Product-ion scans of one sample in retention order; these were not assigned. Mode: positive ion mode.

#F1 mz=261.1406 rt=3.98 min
strong (>30%): 98.1301 102.0887 105.0702 142.8770 145.0956 161.9922 162.9689 201.1220 204.0836 220.1382 220.9510 229.1192 259.1021 259.2822

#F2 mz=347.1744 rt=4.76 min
strong (>30%): 345.2035 347.1704
medium (5-30%): 137.1336 147.0342 158.9931 183.0359 191.1423 203.0267 243.8945 289.1465 306.1307 327.1861 335.3216 344.1733

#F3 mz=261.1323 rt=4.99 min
strong (>30%): 261.1310
medium (5-30%): 136.9310 139.0726 151.0188 160.9932 162.9746 175.1843 179.9606 219.0971 220.9333 259.0960 259.1157 259.1637 259.2819

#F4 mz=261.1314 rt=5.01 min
strong (>30%): 261.1286
medium (5-30%): 121.0831 128.9327 132.9866 147.0849 181.0883 183.0701 195.1139 202.1174 204.1387 208.0914 219.1500 240.1666 259.1123

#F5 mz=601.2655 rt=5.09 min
strong (>30%): 601.2620
medium (5-30%): 219.1002 270.9820 303.3239 345.0271 425.6631 563.2634
weak (<5%): 132.0337 164.9834 288.9945 339.2899 393.2542 400.9003 490.1177

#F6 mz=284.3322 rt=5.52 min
strong (>30%): 284.3302
medium (5-30%): 141.1741 142.1310 161.1321 187.1680 189.0542 228.9777 240.2316 245.9254 262.1184 262.1681 263.1293 277.2574
weak (<5%): 279.1496

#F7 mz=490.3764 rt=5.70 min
strong (>30%): 490.3734
medium (5-30%): 104.1069 365.1471 383.1570 401.1640 442.1927
weak (<5%): 132.1038 232.1326 288.9230 402.1786 406.1724 407.1718 424.1823 425.1863

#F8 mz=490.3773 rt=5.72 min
strong (>30%): 490.3736
medium (5-30%): 104.1067 365.1441 383.1552 401.1700 406.1701 424.1815 425.1860 442.1950 443.1961
weak (<5%): 407.1703 408.1648 419.1789 466.7683

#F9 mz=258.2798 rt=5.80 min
strong (>30%): 258.2774
medium (5-30%): 240.2734 256.3014
weak (<5%): 90.0412 135.0578 135.1226 176.0623 179.9629 197.1177 203.0973 209.1922 211.2063 218.9731 256.7212

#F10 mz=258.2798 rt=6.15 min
strong (>30%): 256.2967 258.2786
medium (5-30%): 186.1508 189.1592 195.9933 219.0468 256.2628
weak (<5%): 145.0307 158.0946 178.9912 192.8934 201.1592 207.1794 212.1098

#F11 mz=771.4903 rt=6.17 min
strong (>30%): 771.4880
medium (5-30%): 295.0788 364.9285 404.0582 415.2807 439.2249 593.4378 603.2424 641.2720 684.2621 699.3770 717.6959 728.8750 768.5296

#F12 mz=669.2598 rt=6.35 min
strong (>30%): 669.2550
medium (5-30%): 553.2446 554.2500 567.2200 582.2440 583.2455
weak (<5%): 505.2224 534.2183 539.2272 540.2280 555.2529 565.2424 568.2214 595.2111

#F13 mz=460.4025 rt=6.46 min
strong (>30%): 105.0028 137.1288 164.1624 170.0876 177.9237 210.1215 275.9265 313.2713 360.1157 419.1741 439.2996 441.3344 442.3198 460.3960

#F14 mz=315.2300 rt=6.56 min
strong (>30%): 315.2272
medium (5-30%): 132.1158 141.0722 186.9336 243.1737 258.1711 265.2185 272.0621 290.1895 293.1841 306.2175 313.1098 313.2118 313.2670

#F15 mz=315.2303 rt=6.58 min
strong (>30%): 315.2267
medium (5-30%): 129.0455 155.0710 161.0610 179.0217 185.1310 202.1284 246.1559 257.0497 257.0969 283.2238 295.1706 295.1946 313.2099

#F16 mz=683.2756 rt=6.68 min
strong (>30%): 582.2446 683.2709
medium (5-30%): 313.2720 512.2258 533.2225 553.2426 554.2451 555.2540 565.2492 567.2234 568.2156 583.2523 584.2454 623.2961

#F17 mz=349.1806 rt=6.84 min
strong (>30%): 349.1770
medium (5-30%): 177.0912 178.0911 218.1274 220.1056 233.1159 270.3220 278.8767 283.2477 287.0992 290.2304 293.1673 300.9075 347.2531

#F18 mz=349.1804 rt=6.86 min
strong (>30%): 349.1777
medium (5-30%): 135.0903 158.9742 163.1162 215.0329 218.1283 259.1250 260.1431 268.1797 293.2389 317.7298 346.2699 347.1287 347.1797

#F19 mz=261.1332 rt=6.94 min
strong (>30%): 261.1299
medium (5-30%): 258.2790 259.2816
weak (<5%): 128.9529 140.0670 161.9971 167.1390 180.9479 212.9454 220.9390 223.0979 250.2227 253.1053 259.1156

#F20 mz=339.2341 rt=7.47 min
strong (>30%): 275.2366 339.2317
medium (5-30%): 103.0564 128.9532 135.0119 149.0225 221.1175 226.8747 276.2462 300.0884 312.8994 337.1066 337.2784 337.3209

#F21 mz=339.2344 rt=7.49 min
strong (>30%): 339.2322
medium (5-30%): 275.2343 276.2360
weak (<5%): 149.8299 173.1303 203.0664 219.2094 277.2362 289.2447 291.2146 317.2369 318.8803 337.0695 337.1086

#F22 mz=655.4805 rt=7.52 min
strong (>30%): 339.2327
medium (5-30%): 226.9550 275.2335 312.0506 340.2354 341.2286 342.2367
weak (<5%): 184.0738 340.1418 383.2224 507.3075 631.8262 653.3791 653.4240

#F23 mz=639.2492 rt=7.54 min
strong (>30%): 639.2457
medium (5-30%): 199.1349 288.9266 357.2414 493.2186 507.2383 537.2261 551.2504 552.2375 553.2364 554.2397 611.2634 636.4964 637.4138

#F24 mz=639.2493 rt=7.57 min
strong (>30%): 639.2451
medium (5-30%): 288.9232 493.2250 503.2077 505.1900 537.2137 552.2385 553.2354 563.2440 565.2111 611.2766
weak (<5%): 187.9720 494.2328 512.6205

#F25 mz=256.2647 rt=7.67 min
strong (>30%): 256.2641
medium (5-30%): 109.1004 116.8415 195.9208 213.9864 220.9892
weak (<5%): 111.1115 127.1445 135.0517 142.1213 155.1405 156.0019 176.9296 213.9165

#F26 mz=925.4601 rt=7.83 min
strong (>30%): 922.0085 923.0060
medium (5-30%): 184.0730 189.1226 224.9719 226.9534 283.1173 335.1761 583.2520 655.2784 755.0228 789.9860 923.4458 925.4608

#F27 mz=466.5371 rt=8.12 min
strong (>30%): 466.5343
medium (5-30%): 108.9966 136.9239 179.1018 272.2659 296.2251 331.1688 332.1801 336.7407 376.6783 411.1298 463.3557 464.2430 464.3865

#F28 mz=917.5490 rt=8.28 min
strong (>30%): 199.0618 226.9469 789.9915 846.3869 917.5375
medium (5-30%): 125.0059 200.9504 237.0401 264.9951 549.3214 557.7545 577.2877 626.6795 725.2974

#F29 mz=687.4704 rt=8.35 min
strong (>30%): 355.2262
medium (5-30%): 106.0661 135.1205 227.1232 231.9355 278.7939 299.1922 357.2296 414.8591 420.1987 553.2632 683.4453 684.4283 684.6111

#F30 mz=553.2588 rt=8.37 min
strong (>30%): 553.2547
medium (5-30%): 551.3539
weak (<5%): 142.9375 220.9305 262.9132 285.1068 291.2184 317.1700 323.8148 355.2495 465.1660 493.4677 532.2538 550.3086

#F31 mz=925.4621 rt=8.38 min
strong (>30%): 922.0117 923.0134
medium (5-30%): 226.9461 293.2768 302.8769 499.1118 511.2836 553.2584 583.2527 854.6708 878.1558 880.1682 891.4391 925.4583

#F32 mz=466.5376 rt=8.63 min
strong (>30%): 466.5350
medium (5-30%): 338.3046 463.3008 464.3047
weak (<5%): 134.0193 242.3060 246.9628 289.1909 399.1847 411.2393 429.2224 463.2365 463.3894 463.7769

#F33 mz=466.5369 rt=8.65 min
strong (>30%): 466.5359
medium (5-30%): 135.0535 235.0620 264.1117 310.2994 320.2076 402.2683 414.2192 446.2101 463.2589 463.3263 463.7848 464.2933 464.3738

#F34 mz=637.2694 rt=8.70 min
strong (>30%): 637.2651
medium (5-30%): 226.9552 362.9211 491.2444 492.2460 501.2285 533.2517 535.2341 536.2468 550.2556 551.2533 563.2259 565.2389 635.4574

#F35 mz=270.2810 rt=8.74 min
strong (>30%): 270.2776
medium (5-30%): 107.0605 119.0941 123.1152 158.9642 166.1243 171.9827 187.9420 251.1589

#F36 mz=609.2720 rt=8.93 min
strong (>30%): 550.2563 609.2701
medium (5-30%): 147.0803 435.2199 464.2108 477.2216 478.2287 491.2465 533.2726 535.2442 536.2361 551.2588 569.3163 607.3846

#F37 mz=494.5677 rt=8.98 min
strong (>30%): 494.5658
medium (5-30%): 105.0742 190.8699 226.9487 255.0882 288.9174 292.2241 356.9212 362.9194 364.1646 365.1413 455.1158 492.2625 492.3044

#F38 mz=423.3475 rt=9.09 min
strong (>30%): 423.3437
medium (5-30%): 226.9507 288.9197 317.1798 343.1914 385.2237 419.2462 421.2139 421.2453
weak (<5%): 149.0609 205.1931 342.1672 369.9026 393.2178

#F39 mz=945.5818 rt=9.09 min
strong (>30%): 945.5698
medium (5-30%): 226.9502 335.2118 347.0950 364.1029 419.1013 423.2747 505.1447 585.3295 591.2218 731.3833 773.4225 802.4672 943.5486

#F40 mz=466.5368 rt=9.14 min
strong (>30%): 466.5333
medium (5-30%): 463.2842 463.3045
weak (<5%): 90.9804 195.0248 196.0657 202.8762 210.1173 264.9366 270.3119 394.3987 445.3184 463.7766 464.2924

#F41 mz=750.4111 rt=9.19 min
strong (>30%): 709.3834 710.3890 711.3782
medium (5-30%): 134.0030 142.9412 213.0966 253.0833 391.1845 426.8707 444.8696 460.3960 683.4501 711.2376 712.3878

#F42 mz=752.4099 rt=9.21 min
strong (>30%): 709.3826 710.3831 711.3789
medium (5-30%): 158.9617 184.0704 220.9362 226.9497 540.2957 664.9422 693.3525 712.3788 717.4506 749.4866 750.4069

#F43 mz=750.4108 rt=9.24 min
strong (>30%): 709.3812 710.3818 711.3817
medium (5-30%): 158.9678 169.1080 184.0767 216.9283 278.1162 313.2827 347.7938 386.2443 613.5020 712.3782 730.5542

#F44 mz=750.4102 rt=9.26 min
strong (>30%): 709.3787 710.3848 711.3801
medium (5-30%): 226.9479 320.8686 385.2382 693.3449 695.3443 712.3787 748.4784 748.5592 750.4083
weak (<5%): 249.1537 747.2471

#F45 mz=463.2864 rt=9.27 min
strong (>30%): 145.0500 177.0887 200.1023 202.0977 226.9493 242.2859 244.9743 303.0742 385.2282 398.8028 428.7274 433.3677 461.1951 461.2804

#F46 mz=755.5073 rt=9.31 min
strong (>30%): 711.3770 755.5018
medium (5-30%): 200.1080 337.1064 472.9373 640.4671 710.3820 712.3887 713.3832 737.5035 752.3990 752.9915 753.5121 753.5674

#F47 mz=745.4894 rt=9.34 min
strong (>30%): 709.3787 745.4861
medium (5-30%): 119.0854 183.0656 193.1175 194.9973 264.1439 369.2718 385.2203 469.9424 563.4570 709.4587 710.3878 742.5329

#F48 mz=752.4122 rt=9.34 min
strong (>30%): 709.3784 710.3851 711.3773
medium (5-30%): 226.9493 255.2059 265.9583 289.9289 640.4784 693.3422 712.3836 713.3797 749.5100 750.4003 750.5010

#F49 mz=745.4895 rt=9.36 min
strong (>30%): 709.3776 745.4805
medium (5-30%): 184.0743 226.9492 710.3809 741.4368 742.4961 743.4868
weak (<5%): 215.1643 291.2349 365.0501 394.2213 449.2712 449.9633

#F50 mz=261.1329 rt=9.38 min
strong (>30%): 261.1302
medium (5-30%): 259.2813
weak (<5%): 107.9684 113.0944 173.1093 183.1382 193.1146 193.1699 196.9781 199.1545 240.0894 259.1068 259.1608 259.2243

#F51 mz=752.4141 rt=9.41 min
strong (>30%): 709.3785 710.3856 711.3802
medium (5-30%): 693.3419 712.3813 713.3770 749.5023 749.5391 752.4042
weak (<5%): 265.0894 313.2688 696.3356 709.5566 750.4139

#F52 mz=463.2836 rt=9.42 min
strong (>30%): 152.0699 157.0031 158.9643 160.9755 214.2513 270.3190 271.2589 347.2486 351.2432 381.0055 385.2166 385.2478 421.2357 460.7764

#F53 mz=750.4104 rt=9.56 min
strong (>30%): 709.3773 711.3801
medium (5-30%): 134.0461 693.3561 695.3510 710.3807 712.3815 747.5356 748.5278
weak (<5%): 175.1131 265.2179 310.2368 696.3382 710.3064

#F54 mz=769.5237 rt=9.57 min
strong (>30%): 769.5161
medium (5-30%): 226.9564 592.4955 594.4613 636.4805 654.4911 655.4852 717.6104 767.5104
weak (<5%): 184.0774 268.9657 295.2155 498.9070 752.5085

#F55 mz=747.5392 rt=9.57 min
strong (>30%): 709.3770 710.3856 711.3829 747.5350
medium (5-30%): 123.0466 134.0433 149.1340 184.0723 265.2150 293.2099 310.2440 426.2448 427.2474 729.5276

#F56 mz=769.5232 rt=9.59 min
strong (>30%): 769.5188
medium (5-30%): 226.9516 654.4876
weak (<5%): 498.8994 566.8796 594.4728 634.8809 636.4797 637.4770 638.4797 655.4949 751.4986 765.6309 767.5677

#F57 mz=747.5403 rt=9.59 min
strong (>30%): 709.3819 710.3870 711.3792 747.5347
medium (5-30%): 134.0440 265.2147 292.2266 293.2082 310.2364 328.2477 329.2492 346.2544 518.4556 729.5225

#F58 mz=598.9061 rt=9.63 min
strong (>30%): 174.0300 190.1203 226.9466 276.1685 338.1451 344.2329 363.1556 469.3219 497.3661 587.4033 595.8701 596.3824 596.5942 596.9013

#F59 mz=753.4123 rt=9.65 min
strong (>30%): 709.3774 710.3835 711.3784 712.3792
medium (5-30%): 226.9452 332.9388 362.9201 381.2463 419.2120 433.0321 490.1614 693.3492 695.3433 713.3771

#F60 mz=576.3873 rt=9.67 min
strong (>30%): 576.3834
medium (5-30%): 111.1199 133.0922 215.1000 226.9540 304.9895 531.4727 535.3706 537.2880 565.8918 573.2969 573.8499 573.9093 574.4745

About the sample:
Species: Cyanobacteria
MS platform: maXis
Preparation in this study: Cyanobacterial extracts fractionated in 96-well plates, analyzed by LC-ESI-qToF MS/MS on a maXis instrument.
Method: LC-ESI-qToF MS/MS, maXis
Title: Cyanobacteria
